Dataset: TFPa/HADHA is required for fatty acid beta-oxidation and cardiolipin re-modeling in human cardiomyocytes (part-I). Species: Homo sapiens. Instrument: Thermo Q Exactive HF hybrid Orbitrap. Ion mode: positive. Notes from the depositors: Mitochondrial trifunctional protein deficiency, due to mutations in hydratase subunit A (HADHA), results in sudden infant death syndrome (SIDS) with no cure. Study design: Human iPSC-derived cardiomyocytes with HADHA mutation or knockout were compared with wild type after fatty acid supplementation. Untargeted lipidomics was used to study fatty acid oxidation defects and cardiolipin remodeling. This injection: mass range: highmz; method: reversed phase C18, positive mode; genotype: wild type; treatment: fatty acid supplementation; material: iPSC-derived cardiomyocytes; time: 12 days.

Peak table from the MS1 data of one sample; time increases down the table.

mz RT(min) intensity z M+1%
1446.1160 5.67 5.0e4 - -
1602.1491 5.68 3.7e5 1 89
1521.6055 5.68 8.1e4 - -
1622.2054 5.68 6.9e4 - -
1307.7926 5.68 6.8e4 - -
1503.6182 5.68 6.7e4 - -
1601.1229 5.68 6.3e4 - -
1551.6170 5.68 6.1e4 - -
1545.2218 5.68 5.8e4 - -
1985.3987 5.68 5.8e4 - -
1783.7358 5.68 5.5e4 - -
1598.2124 5.69 3.6e5 1 100
1616.2360 5.69 2.3e5 1 107
1924.8974 5.69 1.3e5 - -
1936.8986 5.69 1.2e5 - -
1514.6062 5.69 9.4e4 - -
1970.4027 5.69 5.1e4 - -
1915.8872 5.70 1.3e5 1 89
1552.6216 5.70 1.3e5 - -
1506.6050 5.70 1.0e5 1 91
1519.6108 5.70 9.9e4 - -
1778.2240 5.70 8.2e4 - -
1878.3910 5.70 6.0e4 2 124
1881.3949 5.70 5.7e4 2 203
1901.8845 5.70 1.3e5 - -
1648.2186 5.70 9.0e4 - -
1541.6306 5.70 8.4e4 - -
1885.8813 5.70 8.0e4 - -
1494.1144 5.71 3.6e5 - -
1632.2287 5.71 3.5e5 1 76
1219.8048 5.71 3.5e5 1 67
1981.3614 5.71 2.1e5 1 122
1615.2148 5.71 1.7e5 - -
1593.1214 5.71 1.7e5 - -
1890.8829 5.71 1.6e5 1 164
1923.9007 5.71 1.6e5 2 118
1897.8892 5.71 1.5e5 2 116
1913.3968 5.71 1.5e5 1 95
1904.8973 5.71 1.4e5 1 101
1911.8913 5.71 1.4e5 - -
1913.8910 5.71 1.3e5 - -
1652.2422 5.71 9.2e4 - -
1875.8827 5.71 8.6e4 1 78
1886.3961 5.71 8.4e4 2 237
1564.6148 5.71 7.0e4 - -
1760.7446 5.71 7.0e4 - -
1623.2084 5.71 6.8e4 - -
1782.7304 5.71 6.7e4 - -
1544.2230 5.72 2.1e5 - -
1289.0854 5.72 2.0e5 1 125
1446.1307 5.72 1.9e5 1 98
1891.3825 5.72 1.8e5 2 146
1929.9039 5.72 1.7e5 - -
1894.3746 5.72 1.7e5 1 141
1931.4099 5.72 1.4e5 - -
1917.3928 5.72 1.4e5 - -
1937.3818 5.72 1.3e5 1 83
1927.4034 5.72 1.3e5 - -
1531.6074 5.72 9.9e4 - -
1512.6048 5.72 8.2e4 - -
1952.4183 5.72 5.4e4 - -
1896.3841 5.73 2.3e5 1 58
1903.3835 5.73 2.1e5 - -
1902.8737 5.73 2.0e5 - -
1894.8738 5.73 1.9e5 2 125
1908.3956 5.73 1.6e5 1 95
1937.9076 5.73 1.5e5 - -
1526.5957 5.73 1.4e5 1 118
1556.6209 5.73 1.4e5 1 73
1553.6267 5.73 1.2e5 - -
1515.6072 5.73 1.1e5 - -
1935.8928 5.73 8.3e4 - -
1910.8838 5.74 1.7e5 - -
1930.4093 5.75 1.2e5 - -
1945.3921 5.75 8.4e4 1 106
1523.6053 5.75 1.8e5 1 81
1911.3731 5.75 1.8e5 1 74
1904.3850 5.75 1.5e5 1 62
1923.3918 5.75 1.3e5 - -
1520.6246 5.75 1.3e5 1 49
1650.2386 5.75 1.2e5 1 110
1550.0781 5.75 1.2e5 1 74
1918.3846 5.75 1.0e5 - -
1955.3932 5.75 9.1e4 1 110
1928.3824 5.75 9.0e4 - -
1935.3810 5.75 8.8e4 - -
1530.6033 5.75 8.5e4 - -
1946.8903 5.75 8.1e4 1 129
1654.1976 5.75 6.7e4 - -
1912.8892 5.76 1.6e5 - -
1611.1457 5.76 1.5e5 - -
1944.9045 5.76 1.4e5 - -
1511.1190 5.76 1.1e5 - -
1951.9055 5.76 9.5e4 1 70
1941.8954 5.76 8.6e4 - -
1537.6041 5.76 8.1e4 - -
1960.3941 5.76 7.6e4 1 88
1567.6274 5.76 7.0e4 1 78
1993.3736 5.76 4.7e4 - -
1552.0991 5.77 3.9e5 1 109
1616.1125 5.77 3.8e5 1 101
1568.1194 5.77 3.2e5 - -
1612.1633 5.77 3.2e5 1 101
1684.1776 5.77 1.8e5 1 92
1560.1261 5.77 1.6e5 - -
1536.6212 5.77 1.2e5 - -
1508.1908 5.77 1.2e5 - -
1924.3715 5.77 1.2e5 1 116
1532.6278 5.77 1.2e5 2 261
1638.0900 5.77 1.1e5 1 111
1632.1334 5.77 1.0e5 1 95
1608.1180 5.77 9.4e4 1 123
1539.6047 5.77 8.6e4 - -
1595.6020 5.77 8.3e4 - -
1534.6125 5.77 7.9e4 - -
1931.3913 5.77 7.5e4 - -
1956.8911 5.77 7.3e4 1 112
1579.6155 5.77 7.2e4 2 128
1558.5995 5.77 7.1e4 1 70
1565.6263 5.77 6.5e4 - -
1971.8938 5.77 6.0e4 - -
1571.6078 5.77 5.6e4 1 108
1982.8906 5.77 5.4e4 - -
1971.3790 5.77 5.2e4 1 120
1359.8386 5.77 5.0e4 - -
1576.6132 5.77 4.6e4 1 138
1938.9073 5.78 6.9e4 1 124
1963.9006 5.78 6.0e4 1 129
1942.3908 5.78 5.9e4 - -
1580.6316 5.78 5.8e4 1 107
1979.3923 5.78 5.8e4 2 131
1584.6199 5.78 5.5e4 - -
1289.8440 5.78 4.7e4 1 87
1996.8861 5.78 3.5e4 1 104
1578.1119 5.79 1.5e5 - -
1574.0883 5.79 9.2e4 1 115
1549.6282 5.79 6.3e4 - -
1993.9022 5.79 5.6e4 - -
1592.6190 5.79 5.5e4 - -
1706.1536 5.79 5.0e4 1 91
1975.3991 5.79 4.9e4 - -
1984.3841 5.79 4.9e4 2 122
1989.8931 5.79 4.7e4 1 140
1626.1191 5.79 4.7e4 1 79
1570.1404 5.79 4.0e5 1 72
1422.1272 5.79 3.3e5 1 82
1519.2092 5.79 3.1e5 - -
1642.1386 5.79 1.7e5 1 107
1444.1100 5.79 1.5e5 1 78
1599.1867 5.79 9.1e4 - -
1664.1176 5.79 9.1e4 1 86
1617.2110 5.79 8.8e4 - -
1600.0909 5.79 7.9e4 1 109
1640.1037 5.79 7.9e4 - -
1308.8193 5.79 6.7e4 - -
1981.9008 5.79 6.7e4 - -
1970.4034 5.79 6.3e4 - -
1973.9054 5.79 6.1e4 1 102
1985.8926 5.79 6.0e4 - -
1987.8885 5.79 5.7e4 - -
1594.6124 5.79 5.6e4 - -
1986.3832 5.79 5.6e4 1 90
1996.3900 5.79 5.5e4 1 66
1420.0801 5.79 5.3e4 - -
1383.8495 5.79 5.3e4 1 112
1654.1104 5.79 5.1e4 1 55
1631.1148 5.79 4.9e4 - -
1604.1133 5.79 4.7e4 2 102
1597.6207 5.79 4.5e4 - -
1605.1444 5.79 3.8e4 - -
1975.8766 5.80 5.0e4 1 120
1333.8335 5.80 8.3e4 1 56
1467.0844 5.80 6.8e4 - -
1540.0867 5.80 6.6e4 1 111
1660.1790 5.80 5.2e4 1 89
1929.3809 5.80 4.4e4 - -
1998.8842 5.80 4.3e4 - -
1629.1171 5.80 4.2e4 - -
1924.3979 5.80 4.0e4 - -
1959.4121 5.80 3.9e4 - -
1320.1168 5.81 3.2e5 1 87
1598.1819 5.81 1.7e5 - -
1619.1393 5.81 1.6e5 - -
1307.8162 5.81 1.1e5 - -
1520.2270 5.81 6.6e4 - -
1581.1069 5.81 6.2e4 1 94
1387.1291 5.81 5.8e4 1 56
1611.2458 5.81 5.6e4 - -
1421.0783 5.81 3.7e4 - -
1555.1184 5.81 1.3e5 - -
1576.0897 5.81 8.2e4 1 90
1638.1897 5.81 6.8e4 1 87
1641.1160 5.81 5.8e4 - -
1972.9045 5.81 5.0e4 - -
1990.4010 5.81 4.1e4 - -
1570.6349 5.81 3.9e4 - -
1568.2265 5.82 3.5e5 1 84
1352.0474 5.82 9.0e4 1 75
1474.0526 5.82 5.0e4 1 103
1976.3724 5.82 4.3e4 - -
1961.8764 5.82 4.1e4 - -
1595.2455 5.82 8.6e4 - -
1338.9751 5.82 6.7e4 1 73
1441.0155 5.82 6.0e4 1 75
1250.0380 5.82 6.0e4 - -
1528.1908 5.82 4.9e4 - -
1460.0757 5.82 4.4e4 - -
1294.0995 5.82 4.0e4 - -
1619.2509 5.82 3.8e4 - -
1552.6082 5.82 3.7e4 - -
1346.1305 5.83 2.5e5 1 68
1345.9351 5.83 2.1e5 - -
1326.9047 5.83 2.0e5 1 49
1370.9598 5.83 1.9e5 - -
1347.8832 5.83 1.4e5 1 112
1418.0189 5.83 8.1e4 - -
1334.0935 5.83 7.9e4 1 87
1224.9635 5.83 4.2e4 - -
1554.6025 5.83 4.1e4 - -
1954.3808 5.83 3.5e4 - -
1328.0857 5.83 4.3e4 1 109
1950.3665 5.83 3.6e4 - -
1414.0087 5.83 8.2e4 - -
1933.8850 5.83 3.6e4 - -
1325.9025 5.84 1.9e5 - -
1371.9632 5.84 1.6e5 1 55
1346.9368 5.84 4.7e4 - -
1566.0963 5.84 1.2e5 1 123
1422.0255 5.84 6.7e4 1 70
1588.0607 5.84 6.4e4 1 105
1530.5993 5.84 5.1e4 - -
1557.1992 5.84 5.0e4 - -
1928.3705 5.84 4.7e4 - -
1965.3730 5.84 4.6e4 - -
1202.9822 5.84 4.1e4 - -
1937.8767 5.84 3.7e4 - -
1378.0637 5.85 4.1e5 1 87
1276.0530 5.85 2.1e5 1 77
1448.0406 5.85 2.1e5 1 111
1516.0670 5.85 1.8e5 - -
1400.0498 5.85 1.2e5 1 104
1500.0681 5.85 1.2e5 - -
1386.9728 5.85 1.1e5 1 104
1468.0831 5.85 1.1e5 1 91
1538.0379 5.85 8.0e4 - -
1412.1430 5.85 7.9e4 1 107
1941.8848 5.85 4.9e4 - -
1306.0957 5.85 3.7e4 - -
1364.9892 5.86 3.7e5 1 89
1448.1398 5.86 3.3e5 1 89
1446.0913 5.86 2.2e5 1 90
1635.2501 5.86 1.8e5 1 44
1470.1139 5.86 1.5e5 1 72
1837.8572 5.86 1.4e5 1 80
1345.8323 5.86 1.2e5 1 78
1254.0696 5.86 1.2e5 1 77
1881.8687 5.86 1.2e5 - -
1857.8558 5.86 1.0e5 1 91
1488.1306 5.86 9.8e4 1 102
1848.8568 5.86 9.6e4 1 155
1461.0794 5.86 9.6e4 - -
1845.3600 5.86 9.2e4 1 79
1496.5808 5.86 9.1e4 1 85
1856.3484 5.86 9.0e4 1 93
1834.3305 5.86 8.6e4 - -
1944.3879 5.86 4.9e4 - -
1926.8779 5.86 4.9e4 - -
1521.5913 5.86 4.8e4 - -
1884.3748 5.87 1.5e5 2 126
1836.3533 5.87 1.4e5 2 118
1586.1325 5.87 1.4e5 - -
1451.5742 5.87 1.2e5 2 151
1838.3478 5.87 1.1e5 1 116
1859.3531 5.87 1.1e5 1 84
1539.1438 5.87 1.1e5 - -
1485.5864 5.87 1.1e5 1 96
1870.3710 5.87 9.4e4 2 120
1894.3636 5.87 9.4e4 - -
1849.3532 5.87 8.9e4 2 168
1824.8525 5.87 8.2e4 2 152
1846.8515 5.87 8.1e4 2 128
1519.6056 5.87 8.0e4 - -
1436.1033 5.87 6.7e4 1 64
1938.8838 5.87 4.6e4 - -
1476.5757 5.88 2.3e5 1 55
1415.0014 5.88 2.3e5 1 100
1860.8648 5.88 2.0e5 1 116
1861.3619 5.88 2.0e5 2 119
1816.3548 5.88 2.0e5 2 123
1885.8651 5.88 1.4e5 2 142
1885.3688 5.88 1.4e5 1 144
1465.5856 5.88 1.4e5 - -
1883.8644 5.88 1.3e5 - -
1843.3606 5.88 1.3e5 - -
1611.2329 5.88 1.3e5 - -
1510.5924 5.88 1.2e5 1 99
1633.1994 5.88 1.2e5 - -
1922.3854 5.88 1.1e5 - -
1585.2389 5.88 1.1e5 - -
1500.6008 5.88 9.4e4 - -
1304.0900 5.88 6.7e4 - -
1933.3634 5.88 6.3e4 - -
1874.8601 5.88 2.0e5 2 128
1897.3749 5.88 1.6e5 1 71
1840.8612 5.89 1.8e5 2 158
1898.8640 5.89 1.3e5 - -
1910.8878 5.89 1.2e5 - -
1381.0825 5.89 1.1e5 - -
1864.8627 5.89 1.1e5 - -
1535.5935 5.89 1.1e5 1 130
1524.6095 5.89 9.1e4 - -
1922.3673 5.89 8.8e4 - -
1650.2348 5.90 3.7e5 1 88
1676.2566 5.90 3.7e5 1 113
1529.1986 5.90 3.0e5 - -
1454.3055 5.90 2.9e5 1 92
1521.1128 5.90 2.7e5 - -
1597.2568 5.90 2.6e5 1 107
1900.8908 5.90 2.6e5 - -
1501.5916 5.90 2.5e5 1 75
1493.1063 5.90 2.2e5 - -
1912.3742 5.90 1.9e5 - -
1582.1844 5.90 1.8e5 1 125
1490.5981 5.90 1.5e5 2 135
1584.2257 5.90 1.4e5 - -
1571.2404 5.90 1.2e5 - -
1865.3636 5.90 1.2e5 2 224
1881.3796 5.90 1.1e5 2 131
1908.8754 5.90 1.1e5 - -
1266.8445 5.90 1.1e5 - -
1523.5847 5.90 1.0e5 - -
1624.2256 5.90 9.2e4 1 136
1843.8585 5.90 8.3e4 - -
1830.8700 5.90 6.2e4 - -
1900.3838 5.91 2.7e5 1 80
1485.1167 5.91 2.5e5 1 102
1543.0896 5.91 2.3e5 - -
1515.5864 5.91 2.3e5 1 69
1901.3702 5.91 2.3e5 1 130
1504.3989 5.91 2.0e5 1 108
1329.8606 5.91 1.3e5 1 97
1468.1156 5.91 9.9e4 - -
1504.6062 5.91 9.9e4 - -
1526.5908 5.92 2.7e5 1 78
1879.8828 5.93 3.5e5 1 86
1901.8793 5.93 2.9e5 1 130
1487.1862 5.93 2.4e5 1 112
1889.8724 5.93 2.2e5 2 115
1911.8861 5.93 2.1e5 - -
1916.3915 5.93 2.1e5 - -
1539.5983 5.93 1.8e5 1 74
1379.8652 5.93 1.6e5 - -
1351.8442 5.93 1.2e5 1 74
1620.1603 5.93 1.1e5 - -
1869.3669 5.93 9.7e4 - -
1481.2160 5.93 7.9e4 - -
1903.8745 5.94 3.4e5 1 88
1519.1347 5.94 3.2e5 - -
1531.6142 5.94 2.4e5 1 82
1547.2431 5.94 2.0e5 - -
1514.3719 5.94 1.9e5 1 94
1500.1448 5.94 1.9e5 - -
1514.5830 5.94 1.9e5 - -
1535.2039 5.94 1.7e5 - -
1899.3853 5.94 1.5e5 2 148
1503.6065 5.94 1.2e5 - -
1882.8782 5.94 1.2e5 1 117
1628.2432 5.94 9.7e4 - -
1919.3920 5.95 2.1e5 2 126
1914.8819 5.95 2.1e5 1 127
1521.6245 5.95 1.7e5 1 38
1872.8905 5.95 1.1e5 - -
1935.3887 5.95 9.4e4 - -
1519.6116 5.96 1.4e5 2 257
1546.6392 5.96 1.4e5 1 82
1871.3831 5.96 8.0e4 1 99
1521.8962 5.96 7.2e4 1 79
1555.1294 5.96 2.9e5 - -
1558.1064 5.96 2.5e5 - -
1536.6354 5.96 2.2e5 1 90
1549.6510 5.96 2.2e5 1 81
1930.9312 5.96 2.2e5 - -
1924.4136 5.96 2.0e5 1 106
1926.9274 5.96 1.8e5 1 77
1901.4177 5.96 1.8e5 - -
1937.4218 5.96 1.8e5 - -
1917.4181 5.96 1.8e5 - -
1525.6411 5.96 1.7e5 - -
1924.9151 5.96 1.7e5 2 122
1947.9079 5.96 1.7e5 - -
1912.4090 5.96 1.7e5 2 124
1916.9102 5.96 1.6e5 1 140
1487.1038 5.96 1.6e5 1 142
1553.6217 5.96 1.5e5 - -
1933.9211 5.96 1.5e5 1 92
1915.4319 5.96 1.4e5 - -
1950.4377 5.96 1.4e5 - -
1939.4426 5.96 1.4e5 - -
1543.6334 5.96 1.4e5 1 133
1507.6123 5.96 1.2e5 1 83
